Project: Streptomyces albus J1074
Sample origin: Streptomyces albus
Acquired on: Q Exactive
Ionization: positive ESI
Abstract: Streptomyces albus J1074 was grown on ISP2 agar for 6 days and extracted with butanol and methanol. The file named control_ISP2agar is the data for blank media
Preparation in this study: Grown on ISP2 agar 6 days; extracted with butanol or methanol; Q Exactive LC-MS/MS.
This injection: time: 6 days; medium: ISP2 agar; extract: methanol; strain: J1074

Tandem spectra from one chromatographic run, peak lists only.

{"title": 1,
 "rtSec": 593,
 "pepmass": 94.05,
 "mass_to_charge": [87.971],
 "I": [1000]}

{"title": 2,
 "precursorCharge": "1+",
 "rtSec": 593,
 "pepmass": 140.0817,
 "mass_to_charge": [81.045, 82.066, 84.045, 95.061, 97.076, 98.072, 98.962, 99.056, 99.092, 100.063, 111.092, 116.972, 122.071, 123.055, 123.092, 140.082],
 "I": [39, 42, 11, 14, 68, 1000, 55, 606, 70, 17, 36, 473, 487, 36, 114, 921]}

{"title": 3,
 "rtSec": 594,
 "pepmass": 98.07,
 "mass_to_charge": [81.045, 87.005, 95.078, 98.072],
 "I": [161, 10, 10, 1000]}

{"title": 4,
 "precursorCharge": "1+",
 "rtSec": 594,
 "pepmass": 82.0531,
 "mass_to_charge": [81.045, 82.049, 82.053, 82.066],
 "I": [565, 329, 1000, 444]}

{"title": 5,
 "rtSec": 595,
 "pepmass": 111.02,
 "mass_to_charge": [82.066, 83.061, 88.005, 94.065, 96.056, 96.069, 97.010],
 "I": [20, 47, 1000, 131, 51, 47, 323]}

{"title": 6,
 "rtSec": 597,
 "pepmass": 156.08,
 "mass_to_charge": [85.040, 86.073, 91.941, 97.076, 98.048, 110.072, 114.067, 139.074, 139.123, 156.077],
 "I": [34, 24, 22, 33, 1000, 943, 142, 919, 37, 49]}

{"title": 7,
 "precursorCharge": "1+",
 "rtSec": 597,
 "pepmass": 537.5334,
 "mass_to_charge": [254.248, 281.295, 282.279, 299.305],
 "I": [11, 222, 1000, 118]}

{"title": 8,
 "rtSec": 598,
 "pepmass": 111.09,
 "mass_to_charge": [82.066, 83.061, 84.081, 88.005, 94.066, 96.056, 96.069, 97.010, 111.092],
 "I": [5, 10, 11, 326, 38, 12, 12, 105, 1000]}

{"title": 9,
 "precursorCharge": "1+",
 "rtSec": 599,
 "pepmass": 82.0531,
 "mass_to_charge": [81.045, 82.049, 82.053, 82.066],
 "I": [424, 379, 1000, 584]}

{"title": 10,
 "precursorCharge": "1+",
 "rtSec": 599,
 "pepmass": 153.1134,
 "mass_to_charge": [85.077, 93.071, 95.061, 95.086, 97.065, 107.087, 109.076, 109.101, 110.071, 111.044, 111.056, 111.067, 111.080, 111.092, 112.087, 124.087, 125.060, 135.117, 136.087, 153.113],
 "I": [96, 19, 164, 16, 38, 13, 36, 36, 106, 15, 12, 14, 78, 171, 1000, 13, 16, 32, 257, 480]}

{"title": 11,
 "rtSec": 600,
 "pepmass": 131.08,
 "mass_to_charge": [85.077, 88.005, 89.940, 97.010, 98.048, 107.951, 115.964, 116.972, 121.966],
 "I": [175, 1000, 170, 271, 29, 61, 237, 33, 33]}

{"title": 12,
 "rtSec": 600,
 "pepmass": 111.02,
 "mass_to_charge": [83.061, 84.081, 88.005, 93.071, 94.066, 96.056, 96.069, 97.010, 111.019],
 "I": [41, 18, 1000, 39, 113, 51, 17, 292, 20]}
